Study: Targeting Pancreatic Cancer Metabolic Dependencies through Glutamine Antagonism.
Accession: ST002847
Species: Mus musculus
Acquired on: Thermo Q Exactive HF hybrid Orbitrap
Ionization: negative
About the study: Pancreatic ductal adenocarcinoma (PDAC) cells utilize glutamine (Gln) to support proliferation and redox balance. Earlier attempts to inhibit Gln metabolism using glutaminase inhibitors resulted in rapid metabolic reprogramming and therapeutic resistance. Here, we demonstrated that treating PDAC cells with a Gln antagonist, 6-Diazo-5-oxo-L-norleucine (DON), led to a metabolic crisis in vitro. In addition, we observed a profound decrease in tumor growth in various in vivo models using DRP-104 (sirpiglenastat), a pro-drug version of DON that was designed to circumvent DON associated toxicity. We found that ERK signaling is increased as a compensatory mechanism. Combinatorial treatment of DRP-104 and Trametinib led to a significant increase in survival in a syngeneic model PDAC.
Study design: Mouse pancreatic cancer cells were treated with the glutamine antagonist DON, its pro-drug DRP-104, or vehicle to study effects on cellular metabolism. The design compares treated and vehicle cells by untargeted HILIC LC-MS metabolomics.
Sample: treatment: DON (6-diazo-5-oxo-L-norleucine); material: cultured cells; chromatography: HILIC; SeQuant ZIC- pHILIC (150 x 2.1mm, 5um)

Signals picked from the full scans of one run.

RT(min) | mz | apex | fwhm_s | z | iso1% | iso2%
28.61 | 94.963 | 8.2e4 | 5 | - | - | -
28.64 | 114.935 | 1.1e5 | 38 | - | - | -
28.64 | 122.030 | 3.0e4 | 16 | - | - | -
28.68 | 167.057 | 3.7e4 | 39 | - | - | -
28.70 | 94.996 | 1.1e5 | 14 | - | - | -
28.70 | 172.998 | 4.2e4 | 9 | - | - | -
28.70 | 155.946 | 3.2e4 | 41 | - | - | -
28.70 | 166.092 | 3.0e4 | 20 | - | - | -
28.70 | 76.981 | 2.7e4 | 20 | - | - | -
28.79 | 122.029 | 2.8e4 | 8 | - | - | -
28.82 | 139.006 | 1.1e5 | 86 | - | - | -
28.82 | 94.963 | 1.1e5 | 15 | - | - | -
28.86 | 94.996 | 1.1e5 | 8 | - | - | -
28.86 | 91.037 | 5.5e4 | 19 | - | - | -
28.91 | 121.028 | 4.3e4 | 109 | - | - | -
28.91 | 122.032 | 2.6e4 | 7 | - | - | -
28.95 | 125.899 | 7.5e4 | 34 | - | - | -
28.97 | 168.049 | 2.7e4 | 10 | - | - | -
29.04 | 167.057 | 2.9e4 | 23 | - | - | -
29.09 | 94.996 | 1.1e5 | 14 | - | - | -
29.11 | 172.999 | 3.4e4 | 32 | - | - | -
29.11 | 122.033 | 2.8e4 | 8 | - | - | -
29.16 | 172.916 | 3.6e4 | 21 | - | - | -
29.16 | 166.015 | 3.1e4 | 29 | - | - | -
29.18 | 94.963 | 1.0e5 | 36 | - | - | -
29.20 | 94.963 | 9.1e4 | 18 | - | - | -
29.20 | 122.034 | 3.1e4 | 19 | - | - | -
29.29 | 114.935 | 1.1e5 | 34 | - | - | -
29.32 | 93.018 | 5.1e4 | 18 | - | - | -
29.32 | 155.946 | 3.5e4 | 60 | - | - | -
29.32 | 140.977 | 2.7e4 | 15 | - | - | -
29.32 | 76.981 | 2.6e4 | 19 | - | - | -
29.38 | 94.997 | 9.5e4 | 10 | - | - | -
29.38 | 91.037 | 5.6e4 | 28 | - | - | -
29.38 | 179.055 | 3.3e4 | 154 | - | - | -
29.38 | 122.034 | 2.8e4 | 10 | - | - | -
29.46 | 165.019 | 5.3e4 | 92 | - | - | -
29.48 | 91.036 | 5.5e4 | 13 | - | - | -
29.48 | 91.005 | 4.3e4 | 9 | - | - | -
29.48 | 172.915 | 2.8e4 | 9 | - | - | -
29.55 | 122.036 | 2.7e4 | 8 | - | - | -
29.57 | 91.005 | 5.6e4 | 10 | - | - | -
29.64 | 125.899 | 5.8e4 | 9 | - | - | -
29.68 | 167.057 | 2.9e4 | 15 | - | - | -
29.71 | 94.996 | 9.9e4 | 8 | - | - | -
29.71 | 172.999 | 3.2e4 | 12 | - | - | -
29.71 | 166.092 | 2.9e4 | 12 | - | - | -
29.78 | 122.035 | 2.7e4 | 12 | - | - | -
29.84 | 122.037 | 3.0e4 | 7 | - | - | -
29.91 | 122.036 | 3.1e4 | 8 | - | - | -
29.93 | 94.963 | 8.5e4 | 7 | - | - | -
